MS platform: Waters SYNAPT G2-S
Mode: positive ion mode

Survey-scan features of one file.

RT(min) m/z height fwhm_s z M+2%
19.28 710.210 4.4e2 9 - -
19.30 459.473 5.8e2 18 - -
19.30 832.235 5.4e2 5 - -
19.33 684.207 4.4e2 5 - -
19.46 833.238 5.5e2 50 - -
19.65 226.011 4.0e2 29 - -
19.72 760.220 5.4e2 53 - -
19.72 686.205 4.2e2 4 - -
19.73 398.979 7.4e2 13 - -
19.80 684.204 8.6e2 11 - -
19.80 420.970 4.1e2 6 1 -
19.84 759.215 5.7e2 8 - -
19.87 159.008 1.5e3 96 - -
19.92 496.955 4.5e2 49 - -
19.93 398.975 9.5e2 103 - -
19.93 102.968 4.9e2 25 - -
19.95 382.998 4.0e2 38 - -
19.97 338.967 1.8e3 77 1 -
19.97 241.988 1.1e3 36 - -
19.97 414.952 9.2e2 34 - -
19.98 684.199 1.0e3 133 - -
20.00 301.021 4.2e2 5 - -
20.04 187.075 6.1e2 12 - -
20.05 214.954 6.1e2 77 - -
20.05 260.957 4.2e2 39 - -
20.09 188.176 7.7e2 17 - -
20.12 684.192 6.3e2 9 - -
20.12 375.213 5.1e2 10 - -
20.12 611.182 4.3e2 12 - -
20.14 459.473 6.3e2 12 - -
20.14 301.018 4.6e2 22 - -
20.16 268.301 5.0e2 13 - -
20.20 759.220 6.5e2 59 - -
20.24 834.236 4.8e2 19 - -
20.24 285.338 4.7e2 14 - -
20.34 686.199 6.1e2 47 - -
20.39 414.953 1.1e3 35 - -
20.41 268.298 4.1e2 21 - -
20.49 751.229 4.2e2 19 - -
20.50 550.629 4.2e2 6 - -
20.54 610.180 5.4e2 28 1 -
20.57 758.219 9.8e2 46 1 -
20.82 832.237 5.4e2 51 - -
20.84 515.535 7.1e2 17 - -
20.88 257.969 4.1e2 3 - -
20.88 375.214 4.0e2 9 - -
20.91 459.474 5.8e2 15 - -
20.94 760.218 5.8e2 73 - -
20.94 759.212 4.1e2 12 - -
20.96 158.012 6.9e2 81 - -
20.96 487.506 5.3e2 9 - -
20.96 834.235 4.3e2 8 1 -
21.06 241.991 4.6e2 8 - -
21.09 684.197 9.7e2 10 - -
21.11 759.220 6.0e2 52 - -
21.26 279.093 9.4e2 59 - -
21.26 758.223 8.7e2 13 - -
21.26 398.974 4.0e2 28 1 -
21.28 142.035 6.6e2 10 - -
21.31 833.239 6.0e2 61 - -
21.34 125.027 4.9e2 10 - -
21.60 262.981 5.6e2 15 - -
21.61 610.181 5.8e2 21 - -
21.66 414.952 6.2e2 21 - -
21.66 693.178 4.2e2 5 1 -
21.73 214.954 4.7e2 50 - -
21.75 751.227 6.0e2 9 - -
21.77 241.989 5.0e2 40 - -
21.77 834.237 4.8e2 20 - -
21.83 710.205 7.4e2 22 - -
21.95 760.217 6.4e2 29 - -
22.02 684.199 1.0e3 69 - -
22.02 104.993 4.4e2 11 - -
22.08 759.210 4.7e2 14 - -
22.13 514.533 1.9e3 145 - -
22.13 759.220 7.9e2 81 - -
22.18 686.191 4.4e2 6 - -
22.22 487.504 4.8e2 23 - -
22.25 486.497 7.4e2 11 - -
22.35 833.228 4.1e2 11 - -
22.42 832.235 6.0e2 9 - -
22.47 610.188 4.7e2 8 - -
22.52 687.199 4.6e2 13 - -
22.56 832.239 5.7e2 12 - -
22.62 760.218 6.4e2 14 - -
22.65 125.025 5.1e2 78 - -
22.87 133.064 4.0e2 10 - -
22.90 759.227 5.1e2 11 - -
22.94 832.235 5.9e2 13 - -
23.02 832.247 4.0e2 7 - -
23.16 686.197 5.9e2 36 - -
23.17 833.234 5.5e2 10 1 -
23.17 550.625 4.6e2 42 - -
23.22 322.989 4.2e2 23 - -
23.29 459.476 4.8e2 7 - -
23.29 217.104 4.1e2 5 - -
23.53 611.181 4.2e2 4 - -
23.54 799.244 5.2e2 22 - -
23.54 171.149 5.0e2 39 - -
23.63 684.202 1.1e3 24 - -
23.63 751.232 7.6e2 12 - -
23.63 833.239 5.3e2 24 - -
23.63 362.364 4.2e2 10 - -
23.65 362.369 7.7e2 89 - -
23.65 262.981 4.8e2 35 - -
23.83 710.213 5.8e2 10 - -
23.88 760.225 4.1e2 16 - -
23.94 486.499 7.4e2 22 - -
23.96 322.990 4.1e2 28 - -
23.98 133.063 4.5e2 15 - -
23.98 125.025 4.0e2 28 - -
24.01 610.181 5.1e2 20 - -
24.03 752.235 4.2e2 6 - -
24.08 279.093 9.6e2 65 1 -
24.12 685.195 4.8e2 16 - -
24.15 142.035 4.9e2 11 - -
24.28 487.504 5.5e2 22 - -
24.33 685.194 6.9e2 9 - -
24.35 685.203 1.1e3 6 - -
24.37 760.217 6.0e2 49 - -
24.44 834.245 5.0e2 9 - -
24.53 799.245 4.0e2 34 - -
24.69 760.223 4.9e2 6 - -
24.77 362.370 5.1e2 11 - -
24.94 124.087 5.6e2 103 - -
